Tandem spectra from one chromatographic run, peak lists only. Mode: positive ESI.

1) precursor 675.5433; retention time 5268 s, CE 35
strong (>30%): 657.538
medium (5-30%): 399.273 521.182 525.151 528.686 539.230 587.493 591.892
weak (<5%): 272.259 317.313 336.302 421.285 463.892 534.348

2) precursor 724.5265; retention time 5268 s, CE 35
strong (>30%): 364.301
medium (5-30%): 266.279 361.405 365.350 706.523
weak (<5%): 707.777

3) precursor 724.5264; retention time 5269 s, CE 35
strong (>30%): 364.374
medium (5-30%): 266.272 361.414 706.477

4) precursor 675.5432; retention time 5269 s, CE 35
strong (>30%): 657.572
medium (5-30%): 321.242 369.387 387.455 390.313 392.338 485.383 529.497 550.654 586.534 599.955 601.451 614.120 629.329 631.410 632.336 655.756
weak (<5%): 553.887

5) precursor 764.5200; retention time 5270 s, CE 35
strong (>30%): 623.544 721.452
weak (<5%): 378.455

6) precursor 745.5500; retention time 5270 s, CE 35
strong (>30%): 603.590 604.535
medium (5-30%): 274.278 601.803 602.665
weak (<5%): 419.477 438.276 580.640 586.094 615.350 618.316 680.060 714.935 727.965

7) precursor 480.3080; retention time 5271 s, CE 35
strong (>30%): 463.355
medium (5-30%): 339.362
weak (<5%): 420.276

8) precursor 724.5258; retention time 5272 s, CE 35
strong (>30%): 364.307
medium (5-30%): 361.250 365.324 706.592
weak (<5%): 362.358 707.530

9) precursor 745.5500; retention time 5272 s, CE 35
strong (>30%): 603.713 604.570
medium (5-30%): 507.430 602.734 727.527
weak (<5%): 286.351 444.480 601.519 652.228

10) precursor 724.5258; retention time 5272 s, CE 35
strong (>30%): 364.275 365.329 390.353
medium (5-30%): 337.358 361.375 362.333 388.386 549.566 585.500 707.549 708.680

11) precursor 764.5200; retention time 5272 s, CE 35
strong (>30%): 623.546 721.429
medium (5-30%): 746.530
weak (<5%): 378.291 722.033

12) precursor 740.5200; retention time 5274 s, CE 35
strong (>30%): 599.580

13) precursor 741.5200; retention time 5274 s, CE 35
strong (>30%): 600.654
medium (5-30%): 599.726

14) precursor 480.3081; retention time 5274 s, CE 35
strong (>30%): 339.411 340.339 462.233 463.245
medium (5-30%): 419.117
weak (<5%): 420.284

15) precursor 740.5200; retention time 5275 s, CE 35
strong (>30%): 599.579

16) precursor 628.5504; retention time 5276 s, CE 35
strong (>30%): 355.335 383.346 523.535
weak (<5%): 327.326

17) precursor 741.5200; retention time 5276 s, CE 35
strong (>30%): 599.591 600.552

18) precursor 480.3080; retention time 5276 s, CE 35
strong (>30%): 339.326 340.394 462.230 463.295
medium (5-30%): 419.263 420.323

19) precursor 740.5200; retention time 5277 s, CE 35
strong (>30%): 599.514

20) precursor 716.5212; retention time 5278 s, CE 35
strong (>30%): 575.615

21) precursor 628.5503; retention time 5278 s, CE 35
strong (>30%): 355.387 383.437 523.565
medium (5-30%): 327.311 411.416

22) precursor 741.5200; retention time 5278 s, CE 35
strong (>30%): 599.660 600.615

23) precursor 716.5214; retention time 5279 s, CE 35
strong (>30%): 575.581

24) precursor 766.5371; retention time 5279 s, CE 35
strong (>30%): 625.498
medium (5-30%): 624.842
weak (<5%): 722.542

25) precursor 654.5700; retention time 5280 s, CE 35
strong (>30%): 355.372 409.394 549.585
medium (5-30%): 381.420 383.462 636.817 637.506

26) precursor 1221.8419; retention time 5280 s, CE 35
strong (>30%): 600.673 740.495 741.333 990.141 1090.026
medium (5-30%): 599.569 601.421 703.311 778.025 877.625 878.655 879.277 970.198 977.864 1049.917 1074.467 1141.766 1197.935

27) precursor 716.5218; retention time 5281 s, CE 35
strong (>30%): 575.480

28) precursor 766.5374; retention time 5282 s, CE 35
strong (>30%): 625.601
medium (5-30%): 341.361 624.913

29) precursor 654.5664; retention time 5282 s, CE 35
strong (>30%): 355.391 409.358 549.565
medium (5-30%): 381.315 383.330 637.371

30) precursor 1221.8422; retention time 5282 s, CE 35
strong (>30%): 599.620 741.226 1090.119 1203.768
medium (5-30%): 481.546 526.219 562.343 566.349 600.630 601.391 867.052 889.742 978.268 990.421 1051.958 1122.406 1177.554 1190.386

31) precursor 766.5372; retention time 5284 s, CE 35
strong (>30%): 625.583
weak (<5%): 722.563

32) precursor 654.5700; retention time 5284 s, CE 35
strong (>30%): 355.293 409.430 549.512
medium (5-30%): 381.371 383.427 636.562 637.662

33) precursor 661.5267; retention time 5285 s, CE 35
strong (>30%): 643.371 644.325
medium (5-30%): 273.069 459.277 573.704 626.256 639.558
weak (<5%): 184.107 288.308 432.148 478.701 504.208 523.569 550.766 572.495 600.293

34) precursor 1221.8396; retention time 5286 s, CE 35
strong (>30%): 599.963 740.430 741.428 978.145 1089.888 1090.934
medium (5-30%): 451.016 600.617 668.374 761.195 768.077 778.126 878.097 890.378 975.615 979.292 990.304 1078.671

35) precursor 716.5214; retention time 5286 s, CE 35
strong (>30%): 575.524 576.499

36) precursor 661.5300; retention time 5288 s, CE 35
strong (>30%): 643.352 644.349
medium (5-30%): 184.014 308.850 403.392 405.255 432.346 433.268 485.320 489.515 520.499 523.436 545.701 572.517 573.674 630.036
weak (<5%): 467.534 575.437

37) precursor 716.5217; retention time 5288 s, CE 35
strong (>30%): 575.552 576.588

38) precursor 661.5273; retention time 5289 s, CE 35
strong (>30%): 643.365 644.500
medium (5-30%): 183.818 405.343 520.608 556.675
weak (<5%): 354.115 364.180 379.359 397.336 403.321 410.814 432.939 478.553 573.732 580.681

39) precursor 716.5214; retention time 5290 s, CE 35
strong (>30%): 575.536 576.625

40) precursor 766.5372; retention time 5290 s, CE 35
strong (>30%): 626.589
medium (5-30%): 625.490

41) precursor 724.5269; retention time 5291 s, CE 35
strong (>30%): 364.366
medium (5-30%): 361.302 706.729
weak (<5%): 583.524

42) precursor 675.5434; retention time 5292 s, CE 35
strong (>30%): 657.499
medium (5-30%): 244.243 337.170 338.320 469.316 491.657 511.390 533.809 560.013 584.849 587.427 613.407 615.586 626.665
weak (<5%): 393.690 471.914 573.611 640.318

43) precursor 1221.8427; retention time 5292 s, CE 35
strong (>30%): 601.356 742.317
medium (5-30%): 602.000 991.241 1089.838
weak (<5%): 507.779 631.136 832.393 990.061

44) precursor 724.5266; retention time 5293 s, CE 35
strong (>30%): 364.351
medium (5-30%): 361.306 706.592

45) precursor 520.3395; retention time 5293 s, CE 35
strong (>30%): 502.516
medium (5-30%): 184.117

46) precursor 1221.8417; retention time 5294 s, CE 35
strong (>30%): 601.523 742.377
weak (<5%): 1090.116

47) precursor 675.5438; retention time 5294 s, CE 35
strong (>30%): 657.502
medium (5-30%): 364.358 413.406 437.657 496.387 562.419 600.459 614.112 614.713 644.392
weak (<5%): 293.677 374.318 591.965 628.669 658.581

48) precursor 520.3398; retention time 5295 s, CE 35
strong (>30%): 502.507
medium (5-30%): 183.990

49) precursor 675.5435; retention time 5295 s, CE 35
strong (>30%): 657.354
medium (5-30%): 337.004 338.290 339.384 534.738 547.545 551.997 561.611 565.592 587.357 615.427 639.730 658.021 663.758
weak (<5%): 239.101 264.970 341.369 509.689

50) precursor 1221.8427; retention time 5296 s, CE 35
strong (>30%): 601.574 742.388
medium (5-30%): 480.443 630.356 990.069 1089.726 1090.537
weak (<5%): 740.421 795.395 1177.089 1200.712

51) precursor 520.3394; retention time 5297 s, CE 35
strong (>30%): 502.442
medium (5-30%): 184.016

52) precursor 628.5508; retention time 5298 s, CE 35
strong (>30%): 355.302 356.428 383.429 384.410 523.464 524.593
weak (<5%): 328.348 453.451

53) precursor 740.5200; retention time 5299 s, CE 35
strong (>30%): 599.575

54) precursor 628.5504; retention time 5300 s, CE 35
strong (>30%): 355.314 383.399 523.522
medium (5-30%): 327.268

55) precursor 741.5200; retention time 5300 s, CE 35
strong (>30%): 600.509
medium (5-30%): 599.515

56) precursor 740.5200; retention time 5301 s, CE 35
strong (>30%): 599.557

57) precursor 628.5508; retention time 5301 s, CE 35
strong (>30%): 355.352 383.343 523.552
medium (5-30%): 327.370 411.348
weak (<5%): 611.239

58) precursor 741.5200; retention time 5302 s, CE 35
strong (>30%): 600.576
medium (5-30%): 599.467

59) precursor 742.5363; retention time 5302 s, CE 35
strong (>30%): 601.493

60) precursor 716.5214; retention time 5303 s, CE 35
strong (>30%): 575.639
medium (5-30%): 575.010

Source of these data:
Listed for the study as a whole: food metagenome, blank sample
Instrument: LTQ-FT (Thermo Fisher Scientific)
Sample: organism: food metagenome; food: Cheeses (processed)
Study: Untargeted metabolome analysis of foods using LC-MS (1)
